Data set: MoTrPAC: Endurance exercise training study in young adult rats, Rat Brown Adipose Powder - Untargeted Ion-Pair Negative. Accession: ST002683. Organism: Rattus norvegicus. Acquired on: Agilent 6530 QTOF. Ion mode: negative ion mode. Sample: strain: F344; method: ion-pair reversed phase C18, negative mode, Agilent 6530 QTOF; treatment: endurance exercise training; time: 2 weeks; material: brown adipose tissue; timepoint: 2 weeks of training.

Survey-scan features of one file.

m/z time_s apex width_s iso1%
490.010 108 3.5e3 10 -
571.021 108 3.3e3 9 -
572.014 108 2.6e3 8 -
93.047 108 2.4e3 11 -
580.048 108 2.4e3 8 -
558.062 108 2.4e3 8 -
265.981 108 2.2e3 8 -
324.006 109 9.2e3 9 17
477.066 109 8.4e3 7 24
328.108 109 7.0e3 9 -
233.022 109 5.8e3 7 -
413.035 109 5.5e3 7 -
484.089 109 4.1e3 8 -
415.035 109 3.2e3 9 -
483.082 109 3.2e3 8 -
653.025 109 3.1e3 9 -
565.993 109 2.9e3 20 -
659.042 109 2.4e3 9 -
470.039 110 1.1e4 10 22
406.009 110 9.1e3 9 19
488.012 110 7.3e3 10 -
394.053 110 5.8e3 9 -
559.068 110 5.8e3 8 -
495.038 110 4.7e3 9 -
263.985 110 4.6e3 9 -
646.001 110 4.6e3 11 -
546.024 110 4.2e3 13 37
206.010 110 3.9e3 22 -
476.058 110 3.4e3 10 -
430.022 110 2.8e3 11 -
628.027 110 2.6e3 9 -
641.072 110 2.5e3 8 -
663.980 110 2.4e3 12 -
464.020 111 5.2e3 12 -
563.996 111 5.0e3 12 -
483.988 111 3.5e3 29 -
286.104 111 3.4e3 13 -
728.003 111 2.4e3 10 -
634.045 111 2.3e3 10 -
287.962 111 2.3e3 9 -
506.005 111 2.2e3 13 -
552.042 112 4.9e3 11 -
61.989 112 3.4e3 29 -
512.025 112 2.6e3 11 -
363.947 112 2.3e3 7 -
605.982 112 2.2e3 10 63
227.087 112 2.2e3 12 -
146.966 114 3.8e3 28 -
374.926 114 2.9e3 20 -
364.001 114 2.3e3 19 -
641.975 114 2.2e3 13 -
478.984 115 3.0e3 8 -
394.962 116 4.3e3 19 -
340.995 116 3.9e3 20 -
532.925 116 3.7e3 16 -
352.947 116 3.6e3 17 -
577.945 116 2.4e3 21 -
550.952 116 2.3e3 17 -
116.972 116 2.3e3 15 -
300.010 116 2.3e3 23 -
680.965 116 2.2e3 6 -
476.965 117 5.3e3 18 -
482.983 117 5.1e3 19 -
720.975 117 4.3e3 16 -
245.035 117 2.6e3 26 -
370.922 117 2.4e3 15 -
412.935 117 2.4e3 13 -
658.944 118 3.6e3 19 49
464.015 118 3.2e3 11 -
732.928 118 2.9e3 15 -
650.932 118 2.5e3 19 -
596.954 118 2.3e3 14 -
428.934 118 2.2e3 12 -
392.965 119 9.3e3 20 16
434.951 119 5.3e3 17 37
318.976 119 3.8e3 25 -
223.020 119 3.6e3 19 -
703.003 119 2.9e3 13 -
440.967 119 2.5e3 14 -
594.932 119 2.4e3 17 -
281.997 119 2.3e3 22 -
628.881 119 2.2e3 13 -
270.942 119 2.2e3 18 -
387.027 120 5.4e3 27 -
558.968 120 5.2e3 17 43
143.992 120 5.0e3 21 -
656.952 120 4.6e3 17 -
478.990 120 4.2e3 18 -
714.959 120 3.5e3 15 -
534.923 120 3.2e3 17 -
552.887 120 3.1e3 15 -
557.973 120 3.0e3 21 -
644.989 120 2.9e3 17 61
560.985 120 2.8e3 16 -
572.953 120 2.8e3 8 -
469.031 120 2.7e3 24 -
578.956 120 2.5e3 15 -
514.952 120 2.4e3 13 -
738.953 120 2.3e3 19 -
545.015 121 6.6e3 17 -
